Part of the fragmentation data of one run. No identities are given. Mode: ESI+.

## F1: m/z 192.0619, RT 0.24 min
- vs, > 60 %: 128.0193
- m, 5–25 %: 82.9451 / 100.0245 / 110.0087 / 129.0203 / 146.0299 / 151.0355
- w, ≤ 5 %: 82.0138 / 86.9928 / 147.0314

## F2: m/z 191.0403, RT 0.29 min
- vs, > 60 %: 80.9481 / 82.9451
- m, 5–25 %: 90.9768 / 128.0193 / 191.0403
- w, ≤ 5 %: 62.9822 / 110.0087 / 146.0299 / 151.0354 / 173.0300

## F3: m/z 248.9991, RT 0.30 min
- vs, > 60 %: 80.9481
- s, 25–60 %: 82.9451 / 191.0403
- m, 5–25 %: 90.9767 / 118.0863 / 191.0765 / 203.0150 / 214.0064
- w, ≤ 5 %: 134.0324 / 135.0028

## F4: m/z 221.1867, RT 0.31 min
- vs, > 60 %: 80.9481
- s, 25–60 %: 104.1070
- m, 5–25 %: 138.9065 / 164.0295 / 178.9927 / 180.0996
- w, ≤ 5 %: 105.0334 / 118.0861 / 145.1053 / 181.0085

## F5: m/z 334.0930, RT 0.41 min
- vs, > 60 %: 214.0505
- s, 25–60 %: 143.0316 / 159.0282 / 160.0305 / 334.0930
- m, 5–25 %: 215.0528 / 270.0511 / 291.0713 / 292.0730 / 293.0736

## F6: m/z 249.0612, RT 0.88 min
- vs, > 60 %: 249.0610
- s, 25–60 %: 188.0710 / 190.0760
- m, 5–25 %: 84.9599 / 125.9863 / 143.9967 / 146.0606 / 147.0631 / 189.0742 / 208.2072

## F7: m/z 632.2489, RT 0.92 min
- vs, > 60 %: 188.0705 / 205.0972
- s, 25–60 %: 447.1351
- m, 5–25 %: 146.0600 / 189.0738 / 261.0531 / 448.1382
- w, ≤ 5 %: 206.1004 / 279.0637 / 430.1056

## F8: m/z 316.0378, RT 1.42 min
- vs, > 60 %: 105.0336 / 231.0216
- s, 25–60 %: 208.0053 / 209.9848 / 232.9842
- m, 5–25 %: 94.8963 / 177.9947 / 188.0676 / 227.9954 / 232.0242

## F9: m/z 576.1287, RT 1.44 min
- vs, > 60 %: 210.0439 / 236.0230 / 254.0335 / 397.0707
- s, 25–60 %: 105.0335 / 192.0331 / 327.1013 / 415.0809
- m, 5–25 %: 228.0546 / 398.0732

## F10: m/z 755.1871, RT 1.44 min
- vs, > 60 %: 254.0335 / 397.0707
- s, 25–60 %: 210.0438 / 236.0231 / 327.1013 / 415.0810
- m, 5–25 %: 192.0331 / 228.0536 / 398.0735 / 438.0977

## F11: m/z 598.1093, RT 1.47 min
- vs, > 60 %: 258.0050 / 419.0527
- s, 25–60 %: 276.0140
- m, 5–25 %: 87.0542 / 240.0034 / 393.0735 / 420.0570
- w, ≤ 5 %: 271.3087 / 274.7571 / 433.2796

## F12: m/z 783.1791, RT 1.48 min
- vs, > 60 %: 224.0295
- s, 25–60 %: 425.0686
- m, 5–25 %: 202.0473 / 225.0327 / 426.0732
- w, ≤ 5 %: 113.8466 / 251.1694 / 264.2915 / 646.5680 / 658.6769

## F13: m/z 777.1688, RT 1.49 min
- vs, > 60 %: 419.0529
- s, 25–60 %: 258.0042
- m, 5–25 %: 202.0472 / 224.0295 / 276.0148 / 420.0545 / 428.8533 / 594.5133

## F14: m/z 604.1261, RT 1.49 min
- vs, > 60 %: 224.0294
- s, 25–60 %: 425.0719
- m, 5–25 %: 225.0332
- w, ≤ 5 %: 101.9702 / 426.0706

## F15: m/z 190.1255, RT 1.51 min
- vs, > 60 %: 105.0336
- s, 25–60 %: 173.0234
- m, 5–25 %: 150.0072 / 162.0549 / 167.9771 / 168.0180 / 190.1260
- w, ≤ 5 %: 131.9961 / 139.9821 / 155.0126

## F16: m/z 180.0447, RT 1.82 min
- vs, > 60 %: 105.0336
- s, 25–60 %: 56.9653 / 97.9914 / 140.0683
- m, 5–25 %: 98.9842 / 106.0372 / 116.0020 / 139.0179 / 139.9818
- w, ≤ 5 %: 113.9637

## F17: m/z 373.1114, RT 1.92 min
- vs, > 60 %: 287.0974
- s, 25–60 %: 197.0786
- m, 5–25 %: 87.9770 / 90.9768 / 201.0862 / 244.0928 / 265.0407
- w, ≤ 5 %: 148.0031 / 157.0609 / 198.0815

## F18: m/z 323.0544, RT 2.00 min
- vs, > 60 %: 279.0909
- s, 25–60 %: 204.0436 / 323.0552
- m, 5–25 %: 83.0606 / 156.0119 / 190.9934 / 209.1078

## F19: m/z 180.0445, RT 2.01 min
- vs, > 60 %: 105.0336
- s, 25–60 %: 56.9653 / 97.9914 / 140.0684
- m, 5–25 %: 98.9843 / 106.0368 / 116.0021 / 139.0179 / 139.9817
- w, ≤ 5 %: 121.0648

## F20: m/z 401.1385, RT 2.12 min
- vs, > 60 %: 91.0544
- m, 5–25 %: 92.0578 / 168.0640 / 254.0648 / 271.0922
- w, ≤ 5 %: 166.0687 / 167.0720 / 169.0679 / 252.0688 / 253.0724

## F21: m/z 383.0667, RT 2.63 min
- vs, > 60 %: 343.0767
- s, 25–60 %: 277.0049
- m, 5–25 %: 167.0442 / 195.0327 / 213.0436 / 247.0009 / 258.9957 / 295.0153 / 300.0217 / 342.0450

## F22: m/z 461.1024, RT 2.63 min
- vs, > 60 %: 145.0624 / 225.0191
- s, 25–60 %: 299.0287
- m, 5–25 %: 91.9244 / 91.9291 / 322.8692 / 364.2226 / 379.9800 / 393.1418 / 411.4174

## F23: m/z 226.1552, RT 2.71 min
- vs, > 60 %: 156.0768
- m, 5–25 %: 84.9598 / 90.9767 / 144.9920 / 157.0804 / 163.0027 / 186.0186 / 226.1556
- w, ≤ 5 %: 97.0284 / 143.9965

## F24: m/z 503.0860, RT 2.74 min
- vs, > 60 %: 299.0585 / 457.0786 / 463.0976
- s, 25–60 %: 317.0688
- m, 5–25 %: 340.0856 / 341.0695 / 369.0652 / 397.0594 / 458.0840 / 498.1060

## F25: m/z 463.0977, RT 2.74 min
- vs, > 60 %: 463.0980
- m, 5–25 %: 62.9820 / 104.9922 / 116.9922 / 221.0039 / 287.0655
- w, ≤ 5 %: 63.0560 / 132.9871 / 328.1685 / 412.2756

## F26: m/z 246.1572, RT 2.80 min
- vs, > 60 %: 205.1313
- m, 5–25 %: 178.1203 / 206.1348
- w, ≤ 5 %: 124.0871 / 163.0026 / 179.1238 / 219.1479 / 246.1581

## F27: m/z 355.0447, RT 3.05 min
- vs, > 60 %: 311.0802
- m, 5–25 %: 108.0444 / 156.0115 / 156.0769 / 245.1028
- w, ≤ 5 %: 92.0496 / 218.0236 / 355.0434

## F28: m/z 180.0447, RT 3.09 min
- vs, > 60 %: 56.9653 / 97.9914 / 140.0683
- s, 25–60 %: 98.9843 / 105.0335
- m, 5–25 %: 116.0020 / 139.0180 / 140.0547 / 149.0599
- w, ≤ 5 %: 106.0367

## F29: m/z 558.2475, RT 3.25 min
- vs, > 60 %: 558.2480
- s, 25–60 %: 126.0217
- m, 5–25 %: 91.9262 / 133.9520 / 199.1503 / 202.1977 / 210.1308 / 480.2754
- w, ≤ 5 %: 168.9667 / 319.9095

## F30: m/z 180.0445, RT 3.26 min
- vs, > 60 %: 56.9654 / 140.0683
- s, 25–60 %: 97.9915 / 98.9843 / 105.0336
- m, 5–25 %: 74.0968 / 116.0022 / 139.0176
- w, ≤ 5 %: 128.9507 / 138.0636

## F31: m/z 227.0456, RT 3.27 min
- vs, > 60 %: 84.9598 / 144.9922 / 163.0027 / 186.0187
- s, 25–60 %: 128.9509 / 163.9403 / 186.9563
- m, 5–25 %: 90.9767 / 98.9866 / 125.9865

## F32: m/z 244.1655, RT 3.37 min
- vs, > 60 %: 135.0029
- s, 25–60 %: 132.9693 / 160.9644 / 161.0185 / 178.9748 / 201.9911
- m, 5–25 %: 90.9764 / 116.0528 / 116.9743 / 172.1152

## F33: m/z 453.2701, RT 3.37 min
- vs, > 60 %: 157.0611
- m, 5–25 %: 66.9533 / 70.0911 / 188.0003 / 227.1397 / 260.8223 / 269.7129 / 306.2552 / 413.2660

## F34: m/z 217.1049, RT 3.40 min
- vs, > 60 %: 135.0028
- s, 25–60 %: 217.1047
- m, 5–25 %: 171.1485
- w, ≤ 5 %: 80.9477 / 84.9595 / 89.0709 / 125.0021 / 136.0059 / 158.0033 / 158.1529

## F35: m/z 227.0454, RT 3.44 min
- vs, > 60 %: 84.9598 / 163.0026 / 186.0186
- s, 25–60 %: 90.9768 / 144.9920 / 163.9405 / 186.9564
- m, 5–25 %: 98.9866 / 128.9509 / 181.9510

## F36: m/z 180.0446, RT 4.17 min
- vs, > 60 %: 56.9653 / 98.9842 / 105.0335
- s, 25–60 %: 97.9914 / 139.0178 / 140.0680
- m, 5–25 %: 116.0019 / 120.0153 / 138.0629 / 139.9880

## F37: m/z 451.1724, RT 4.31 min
- vs, > 60 %: 355.2628 / 451.1717
- s, 25–60 %: 356.2673
- m, 5–25 %: 70.0854 / 89.0176 / 137.1397 / 337.2517 / 344.3232 / 373.2737 / 374.2786

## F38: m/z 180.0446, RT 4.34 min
- vs, > 60 %: 56.9653 / 97.9913 / 105.0335 / 140.0682
- s, 25–60 %: 98.9842 / 139.0177
- m, 5–25 %: 116.0022 / 116.9717 / 120.0149 / 139.9878

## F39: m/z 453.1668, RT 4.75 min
- vs, > 60 %: 453.1662
- s, 25–60 %: 119.0857 / 300.1116
- m, 5–25 %: 166.0387 / 233.0740 / 367.1477 / 371.1623
- w, ≤ 5 %: 122.0124 / 138.0352 / 144.0255

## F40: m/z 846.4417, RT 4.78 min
- vs, > 60 %: 119.0855
- s, 25–60 %: 135.0803
- m, 5–25 %: 120.0888 / 415.2113
- w, ≤ 5 %: 69.0338 / 107.0855 / 129.0545 / 147.0651 / 281.1375 / 416.2142

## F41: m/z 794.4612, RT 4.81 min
- vs, > 60 %: 264.2685
- m, 5–25 %: 82.0652 / 265.2721 / 380.2568
- w, ≤ 5 %: 93.0701 / 127.1388 / 201.7766 / 248.9859 / 362.2483 / 490.2607

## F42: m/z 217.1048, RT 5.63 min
- vs, > 60 %: 217.1048
- m, 5–25 %: 135.0028
- w, ≤ 5 %: 95.0229 / 173.2141

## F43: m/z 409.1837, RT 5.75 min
- vs, > 60 %: 116.0529 / 172.1155
- s, 25–60 %: 57.0704 / 409.1838
- m, 5–25 %: 59.9906 / 91.9262 / 188.9541 / 204.0873
- w, ≤ 5 %: 252.9616 / 357.4311

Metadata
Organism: Rattus norvegicus
Instrument: Q Exactive
Preparation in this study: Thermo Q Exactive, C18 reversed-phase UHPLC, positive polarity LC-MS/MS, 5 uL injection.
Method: C18 RP-UHPLC, Q Exactive, positive mode
Material: plasma
Keywords: Urine, Plasma, metabolomics
